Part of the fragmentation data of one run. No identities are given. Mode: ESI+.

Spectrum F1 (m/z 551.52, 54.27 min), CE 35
542.51 65
537.31 14
536.29 34
500.10 47
495.82 38
495.02 336
486.43 43
485.60 20
470.26 39
468.93 27
462.00 11
446.45 21
438.33 223
437.25 34
422.27 23
412.20 45
389.91 89
380.80 15
325.24 163
324.23 999
310.23 16
243.14 52
211.16 80
210.22 119
186.16 10
185.18 31
183.25 32
180.21 18

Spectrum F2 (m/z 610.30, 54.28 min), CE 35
592.34 28
591.34 19
578.26 84
577.29 222
560.35 16
450.33 36
449.21 241
448.26 960
437.20 32
436.21 115
434.20 30
413.29 18
399.27 38
398.27 247
397.25 999
380.27 14
369.30 28
368.15 111
366.27 37
365.19 122
348.23 17
336.21 18
236.27 70
224.09 27
196.05 16
195.11 131
192.22 14
174.20 20

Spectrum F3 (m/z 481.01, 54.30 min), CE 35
458.64 13
457.62 102
456.87 41
455.62 66
440.97 118
440.06 999
439.06 100
438.09 443

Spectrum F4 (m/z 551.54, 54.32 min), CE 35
542.40 68
536.28 29
500.09 17
495.76 22
494.91 198
486.28 20
485.46 26
470.37 22
468.69 40
462.22 26
446.54 40
438.40 145
437.46 58
423.37 14
422.39 18
412.13 38
389.99 62
380.90 12
339.21 13
325.30 142
324.18 999
311.74 14
309.36 14
243.11 22
211.23 68
210.16 84
185.23 46
183.29 22

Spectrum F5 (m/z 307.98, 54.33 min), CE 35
281.04 87
280.00 999
266.94 53
265.96 566
246.13 14
245.12 252
244.08 987
238.06 34
223.05 24
216.09 23
210.19 15
209.13 111
208.14 81
203.05 33
202.02 340
180.13 39
174.98 105

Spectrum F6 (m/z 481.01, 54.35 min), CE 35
458.57 27
457.58 170
456.95 22
456.25 29
441.09 168
439.96 999
438.98 143
438.15 18

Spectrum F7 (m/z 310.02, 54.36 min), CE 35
293.15 27
283.07 113
282.02 999
281.19 202
280.03 150
269.05 64
268.02 685
267.14 91
265.97 66
255.14 33
247.14 179
246.12 736
245.13 245
244.11 507
240.03 43
235.17 36
225.05 31
211.11 35
210.14 55
209.14 108
208.15 67
204.02 234
203.01 52
202.01 184
197.16 39
180.05 37
177.03 80
175.03 60

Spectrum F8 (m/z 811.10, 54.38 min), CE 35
801.79 81
793.31 159
789.46 58
788.52 293
787.88 140
738.43 109
737.82 167
736.97 999
736.34 972
728.46 83
723.74 54
722.79 208
714.36 68
681.10 97
680.08 877
671.21 36
666.76 42
665.96 132
626.38 29
555.29 38
538.31 37
456.31 53
439.29 34
438.06 59
422.33 28
421.15 46
344.11 40
308.23 72

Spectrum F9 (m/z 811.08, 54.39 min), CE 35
802.19 66
801.41 24
794.19 46
793.35 101
792.63 23
790.03 27
789.06 82
788.16 297
737.95 41
737.07 999
736.31 955
728.94 32
727.92 106
723.58 38
722.63 162
682.05 24
681.03 130
680.06 731
671.31 19
666.89 47
666.07 160
555.29 23
457.38 17
456.02 36
439.13 28
437.96 124
421.41 31
308.22 32

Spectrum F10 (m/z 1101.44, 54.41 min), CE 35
1084.55 78
1083.57 240
1044.49 24
1043.40 360
988.45 23
971.46 16
970.43 24
892.43 115
891.62 66
859.28 44
834.38 40
745.26 37
666.26 113
665.30 999
648.35 48
647.32 213
632.38 48
607.28 91
598.34 26
536.35 32
514.28 25
504.39 33
486.27 87
485.37 125
391.30 21
372.23 14
357.15 17
339.22 54

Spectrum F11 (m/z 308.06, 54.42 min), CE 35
284.86 11
282.04 28
281.04 132
279.98 989
267.99 14
267.04 117
265.95 666
246.15 43
245.09 217
244.07 999
239.97 12
238.06 44
222.99 23
216.13 23
209.18 102
208.10 87
203.09 21
201.96 314
180.03 36
176.07 16
175.00 109

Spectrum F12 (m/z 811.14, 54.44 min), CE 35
802.03 25
801.34 28
794.98 12
793.50 73
789.15 16
788.18 137
765.67 16
738.16 31
737.47 221
736.58 999
728.52 24
727.53 29
723.20 56
722.40 51
690.86 24
681.41 58
680.49 270
679.77 256
666.69 69
665.81 33
657.17 15
651.51 12
611.41 17
571.16 14
439.20 12
438.06 38
421.21 17
363.78 12

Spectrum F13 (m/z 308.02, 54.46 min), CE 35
281.00 149
279.96 999
267.93 11
266.90 137
265.95 670
246.11 20
245.07 233
244.05 915
240.04 12
237.93 30
222.95 17
216.09 20
209.17 143
208.12 82
203.05 26
201.99 360
180.19 40
175.96 11
175.02 88
105.97 16

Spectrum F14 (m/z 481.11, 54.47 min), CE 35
458.63 19
457.60 142
456.85 49
440.97 162
439.99 999
439.18 176
438.15 26

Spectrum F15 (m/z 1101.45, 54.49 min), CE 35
1084.62 82
1083.57 254
1044.43 112
1043.38 389
988.43 33
970.45 32
893.52 24
892.36 163
891.29 28
875.54 27
874.68 37
859.17 44
745.34 42
666.29 253
665.26 999
648.44 55
647.33 155
632.36 34
608.28 25
607.27 105
598.23 30
536.38 48
514.12 35
504.32 61
486.30 90
485.32 105
391.31 31
339.33 44

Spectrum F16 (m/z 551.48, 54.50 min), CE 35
542.47 73
536.22 34
499.82 48
495.48 113
494.80 190
486.16 76
485.27 23
471.25 22
469.96 30
461.91 20
446.48 21
439.44 16
438.38 235
437.24 17
422.23 14
412.36 29
390.59 26
389.74 42
381.05 13
325.35 132
324.26 999
310.06 13
243.06 46
211.26 84
210.24 87
185.17 33
183.16 17
180.17 17

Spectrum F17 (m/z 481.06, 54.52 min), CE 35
457.59 170
456.61 33
441.11 157
440.02 999
439.19 191
438.05 23

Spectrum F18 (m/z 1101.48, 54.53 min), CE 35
1084.46 97
1083.55 190
1044.22 96
1043.37 340
989.61 20
971.39 26
893.41 20
892.32 178
891.36 27
875.47 23
834.54 46
746.19 20
745.18 43
666.25 232
665.24 999
648.38 66
647.24 190
637.30 26
632.21 53
608.27 23
607.25 88
598.42 45
536.18 29
504.28 63
487.33 23
486.28 105
485.33 154
339.16 71

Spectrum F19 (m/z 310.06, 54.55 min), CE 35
293.15 20
284.00 44
283.11 180
282.05 999
281.28 238
280.04 38
268.97 122
267.95 678
267.14 121
255.11 30
247.07 250
246.03 729
244.99 222
244.05 358
239.94 85
235.05 46
217.84 21
211.06 33
210.15 82
209.09 101
208.05 91
204.07 292
203.14 44
202.06 150
197.05 34
180.09 28
177.05 83
175.04 48

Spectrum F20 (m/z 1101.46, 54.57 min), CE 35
1084.59 102
1083.58 191
1082.94 19
1044.46 95
1043.35 338
988.56 20
970.37 18
893.39 30
892.32 137
891.29 46
875.37 16
859.37 43
834.22 47
745.41 43
666.33 238
665.26 999
648.40 100
647.30 217
632.40 52
608.33 24
607.36 90
598.29 17
536.27 25
504.25 43
486.31 65
485.33 110
391.37 23
339.29 45

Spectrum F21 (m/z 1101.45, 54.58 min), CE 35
1084.58 55
1083.51 238
1073.46 17
1044.43 17
1043.38 367
988.43 27
970.46 30
892.27 131
891.33 48
859.40 45
834.35 43
745.38 45
666.39 70
665.26 999
648.38 38
647.37 218
632.33 50
607.28 93
598.37 21
536.34 27
514.30 31
504.32 41
486.30 85
485.36 137
391.41 28
372.28 18
357.24 15
339.20 41

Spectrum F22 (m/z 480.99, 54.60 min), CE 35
458.01 65
457.34 95
456.49 38
455.53 12
441.10 146
440.01 999
439.06 110
438.06 13

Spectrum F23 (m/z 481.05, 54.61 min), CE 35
458.63 16
457.56 135
456.81 46
455.62 64
440.96 170
440.06 999
439.32 215
438.10 340

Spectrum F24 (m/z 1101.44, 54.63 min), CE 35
1084.55 92
1083.56 222
1044.57 41
1043.43 353
988.49 34
970.50 27
892.37 132
891.57 61
875.34 21
859.46 30
834.41 57
745.36 39
666.34 161
665.33 999
648.36 51
647.32 215
632.36 45
607.29 86
598.33 35
536.23 35
514.29 26
504.38 48
486.29 80
485.34 130
391.31 22
372.27 20
357.22 23
339.19 45

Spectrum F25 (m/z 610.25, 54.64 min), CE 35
592.31 29
591.33 27
579.24 16
578.27 76
577.27 237
450.33 46
449.25 234
448.26 998
437.29 32
436.21 107
435.46 18
434.29 36
413.42 18
404.16 17
399.26 33
398.30 278
397.25 999
380.39 17
369.23 25
368.24 110
366.22 47
365.24 112
336.25 19
236.18 66
224.19 24
195.10 137
192.14 17
174.11 25

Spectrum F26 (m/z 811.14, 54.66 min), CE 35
801.75 102
795.47 27
793.56 80
792.70 25
789.26 90
787.99 165
752.50 26
739.22 24
737.62 286
736.95 717
736.34 999
728.63 43
727.76 31
723.09 77
722.28 99
681.02 189
680.06 571
671.52 27
666.82 41
666.01 161
658.32 35
626.33 24
555.36 22
538.27 44
531.87 22
456.14 31
438.01 89
308.13 57

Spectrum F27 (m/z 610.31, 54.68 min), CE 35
593.46 23
592.38 34
591.36 22
578.24 83
577.29 258
450.28 40
449.37 218
448.27 962
437.21 34
436.20 134
434.28 35
404.27 20
399.29 35
398.24 225
397.27 999
380.16 27
369.39 29
368.40 61
367.74 40
366.32 29
365.19 115
348.24 19
336.16 19
236.17 47
224.24 30
196.10 20
195.06 116
174.09 24

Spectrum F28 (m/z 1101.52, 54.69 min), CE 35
1084.57 82
1083.56 207
1082.95 18
1044.48 37
1043.38 371
988.37 28
971.51 16
970.45 27
892.38 144
891.38 49
874.26 16
859.36 39
834.39 34
745.38 39
666.38 124
665.29 999
648.37 51
647.31 204
632.35 33
607.29 98
598.34 20
536.31 24
514.23 22
504.24 45
486.29 89
485.34 116
391.32 22
339.20 45

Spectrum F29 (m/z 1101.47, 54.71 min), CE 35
1084.71 99
1083.53 244
1073.46 20
1044.50 30
1043.37 398
988.58 25
971.47 17
970.47 26
892.37 130
891.53 69
859.41 29
834.32 40
833.59 16
745.30 37
666.36 157
665.29 999
648.40 42
647.35 215
632.35 43
607.32 101
598.37 29
536.31 36
514.22 32
504.28 45
486.26 98
485.37 133
391.32 29
339.28 46

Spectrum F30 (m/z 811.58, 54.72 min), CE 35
802.09 121
801.43 35
794.06 44
793.21 60
789.48 17
788.48 110
787.82 93
780.38 21
738.46 17
737.52 181
736.58 999
728.52 24
727.68 26
723.51 25
722.59 114
682.55 13
681.07 101
680.07 393
671.63 15
666.90 16
666.09 88
555.29 19
538.24 14
456.32 12
439.19 21
437.97 78
344.06 15
308.29 19

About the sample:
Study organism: Lotus japonicus
Instrument: LTQ-FT (Thermo Fisher Scientific)
Run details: ecotype: B-129; tissue: flower; organism: Lotus japonicus
Dataset: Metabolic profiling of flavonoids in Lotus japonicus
